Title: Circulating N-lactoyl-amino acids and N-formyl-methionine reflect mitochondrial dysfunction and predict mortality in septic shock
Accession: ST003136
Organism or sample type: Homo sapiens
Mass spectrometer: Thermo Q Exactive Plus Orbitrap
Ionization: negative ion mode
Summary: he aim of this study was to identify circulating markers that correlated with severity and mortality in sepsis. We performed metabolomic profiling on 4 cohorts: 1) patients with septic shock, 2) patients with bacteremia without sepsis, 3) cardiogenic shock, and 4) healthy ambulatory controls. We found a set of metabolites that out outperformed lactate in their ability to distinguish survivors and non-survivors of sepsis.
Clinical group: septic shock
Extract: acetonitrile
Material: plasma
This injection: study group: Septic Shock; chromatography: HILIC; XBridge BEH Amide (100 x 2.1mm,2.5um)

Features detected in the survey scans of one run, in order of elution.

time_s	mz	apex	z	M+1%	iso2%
142	257.734	7.1e4	-	-	-
142	259.731	6.8e4	3	31	-
142	136.892	5.7e4	-	-	-
142	297.952	3.7e4	-	-	-
142	295.954	3.2e4	-	-	-
142	120.057	3.0e4	-	-	-
142	140.873	2.8e4	-	-	-
143	213.032	6.3e5	1	10	34
143	174.056	5.7e5	1	12	-
143	130.066	4.1e5	-	-	-
143	556.325	1.5e5	1	24	-
143	239.079	1.5e5	-	-	-
143	267.124	1.4e5	-	-	-
143	500.276	1.4e5	1	31	-
143	480.310	1.4e5	1	34	-
143	183.027	8.5e4	-	-	-
143	194.037	6.4e4	-	-	-
143	228.160	6.2e4	-	-	-
143	552.331	5.5e4	-	-	-
143	204.818	5.2e4	-	-	-
143	530.302	4.6e4	-	-	-
143	510.073	4.0e4	-	-	-
143	213.784	3.8e4	-	-	-
143	293.971	3.8e4	-	-	-
143	241.075	3.6e4	-	-	-
143	202.820	3.1e4	-	-	-
143	153.019	3.0e4	-	-	-
143	203.056	2.9e4	-	-	-
144	150.056	6.2e5	-	-	-
144	204.067	5.5e5	1	12	-
144	481.046	2.6e5	1	25	63
144	113.024	1.5e5	-	-	-
144	93.035	1.4e5	-	-	-
144	275.055	1.1e5	-	-	-
144	172.007	7.7e4	-	-	-
144	143.046	5.7e4	-	-	-
144	389.100	5.7e4	-	-	-
144	187.109	5.4e4	-	-	-
144	181.054	4.8e4	-	-	-
144	157.062	4.5e4	-	-	-
144	205.009	4.1e4	-	-	-
144	160.040	3.7e4	-	-	-
144	277.052	3.2e4	-	-	-
144	257.042	3.2e4	-	-	-
144	302.074	2.9e4	-	-	-
144	195.042	2.8e4	-	-	-
146	146.966	1.5e5	-	-	-
146	216.028	1.2e5	-	-	-
146	178.815	1.0e5	-	-	-
146	279.023	8.6e4	-	-	-
146	176.817	7.0e4	-	-	-
146	194.053	6.0e4	-	-	-
146	103.957	5.0e4	-	-	-
146	235.086	3.6e4	-	-	-
147	147.947	1.1e5	-	-	-
147	478.294	9.6e4	1	30	-
147	308.992	8.7e4	-	-	-
147	119.947	6.4e4	-	-	-
147	92.928	5.9e4	-	-	-
147	183.078	5.3e4	-	-	-
147	180.012	5.2e4	-	-	-
147	180.813	5.2e4	-	-	-
147	74.962	4.4e4	-	-	-
147	101.981	4.1e4	-	-	-
147	252.005	4.0e4	-	-	-
147	94.005	3.0e4	-	-	-
148	306.994	1.0e5	-	-	-
148	116.972	7.6e4	-	-	-
148	160.868	4.8e4	-	-	-
148	222.937	3.7e4	-	-	-
150	263.044	3.8e5	1	9	31
150	476.278	1.8e5	1	26	-
150	158.871	6.9e4	-	-	-
150	142.996	6.6e4	-	-	-
150	296.066	3.1e4	-	-	-
151	452.278	1.7e5	-	-	-
151	169.123	1.4e5	-	-	-
151	122.968	6.4e4	-	-	-
151	151.059	6.0e4	-	-	-
151	181.051	5.5e4	-	-	-
151	268.110	3.8e4	-	-	-
151	135.096	2.9e4	-	-	-
152	145.051	4.6e5	1	5	-
152	227.067	4.3e5	1	9	-
152	182.989	9.2e4	-	-	-
152	85.066	8.7e4	-	-	-
152	283.166	6.7e4	-	-	-
152	156.001	6.1e4	-	-	-
152	193.035	5.9e4	-	-	-
152	174.044	5.5e4	-	-	-
152	255.631	4.9e4	-	-	-
152	147.066	4.9e4	-	-	-
152	144.067	4.4e4	-	-	-
152	173.046	3.4e4	-	-	-
153	236.093	7.0e5	1	13	-
153	218.031	6.4e5	-	-	-
153	192.067	6.1e5	1	11	-
153	111.020	4.7e5	-	-	-
153	129.056	4.2e5	-	-	-
153	154.947	4.0e5	-	-	-
153	213.086	3.7e5	2	22	-
153	99.007	3.7e5	-	-	-
153	175.098	3.6e5	1	9	-
153	287.612	3.3e5	2	29	-
153	204.971	3.0e5	-	-	-
153	173.957	2.7e5	1	19	-
153	181.009	2.7e5	-	-	-
153	328.162	2.5e5	2	43	-
153	134.973	2.3e5	-	-	-
153	174.955	1.8e5	-	-	-
153	285.207	1.8e5	-	-	-
153	246.981	1.8e5	-	-	-
153	469.227	1.5e5	1	28	-
153	198.966	1.5e5	-	-	-
153	287.088	1.4e5	-	-	-
153	471.242	1.2e5	1	34	-
153	125.900	1.2e5	-	-	-
153	182.093	1.1e5	-	-	-
153	283.192	1.1e5	-	-	-
153	199.098	9.0e4	-	-	-
153	106.059	8.9e4	-	-	-
153	166.984	8.8e4	-	-	-
153	223.020	8.7e4	-	-	-
153	159.066	7.9e4	-	-	-
153	175.985	7.5e4	-	-	-
153	122.976	7.2e4	-	-	-
153	262.955	6.9e4	-	-	-
153	536.169	6.8e4	-	-	-
153	169.087	6.7e4	-	-	-
153	199.007	6.6e4	-	-	-
153	197.093	6.4e4	-	-	-
153	195.114	6.2e4	-	-	-
153	108.022	6.0e4	-	-	-
153	324.078	5.9e4	-	-	-
153	170.082	5.8e4	-	-	-
153	187.061	5.8e4	-	-	-
153	469.172	5.5e4	-	-	-
153	159.009	5.3e4	-	-	-
153	187.098	5.3e4	-	-	-
153	136.991	5.1e4	-	-	-
153	328.985	5.1e4	-	-	-
153	427.180	5.0e4	-	-	-
153	258.987	4.9e4	-	-	-
153	194.940	4.9e4	-	-	-
153	214.940	4.6e4	-	-	-
153	155.947	4.6e4	-	-	-
153	244.906	4.6e4	-	-	-
153	143.083	4.5e4	-	-	-
153	497.276	4.2e4	-	-	-
153	184.000	4.2e4	-	-	-
153	192.958	4.2e4	-	-	-
153	203.129	4.2e4	-	-	-
153	208.062	4.0e4	-	-	-
153	268.029	4.0e4	-	-	-
153	302.948	3.9e4	-	-	-
153	270.073	3.8e4	-	-	-
153	164.083	3.7e4	-	-	-
153	201.113	3.7e4	-	-	-
153	475.161	3.7e4	-	-	-
153	77.970	3.6e4	-	-	-
153	135.012	3.6e4	-	-	-
153	230.103	3.6e4	-	-	-
153	162.056	3.6e4	-	-	-
153	241.217	3.6e4	-	-	-
153	126.020	3.4e4	-	-	-
153	156.944	3.4e4	-	-	-
153	78.967	3.3e4	-	-	-
153	269.249	3.2e4	-	-	-
153	179.035	3.2e4	-	-	-
153	220.887	2.9e4	-	-	-
153	297.059	2.9e4	-	-	-
153	102.056	2.9e4	-	-	-
155	232.028	8.6e5	1	9	-
155	448.307	8.1e5	1	30	5
155	206.082	7.5e5	1	13	-
155	76.970	6.1e5	-	-	-
155	127.999	5.4e5	-	-	-
155	114.936	4.6e5	-	-	-
155	286.105	4.6e5	1	12	21
155	196.994	4.4e5	-	-	-
155	103.015	4.2e5	-	-	-
155	176.984	3.7e5	-	-	-
155	205.098	3.1e5	1	15	-
155	288.620	3.1e5	2	28	-
155	202.109	2.7e5	1	11	-
155	209.046	2.6e5	-	-	-
155	95.980	2.6e5	-	-	-
155	157.087	2.6e5	-	-	-
155	232.979	2.1e5	-	-	-
155	293.176	2.0e5	1	24	-
155	188.939	1.7e5	-	-	-
155	254.961	1.6e5	-	-	-
155	96.978	1.6e5	-	-	-
155	88.004	1.6e5	-	-	-
155	322.081	1.5e5	-	-	-
155	147.030	1.3e5	-	-	-
155	158.950	1.3e5	-	-	-
155	157.050	1.3e5	-	-	-
155	182.032	1.2e5	-	-	-
155	156.955	1.2e5	-	-	-
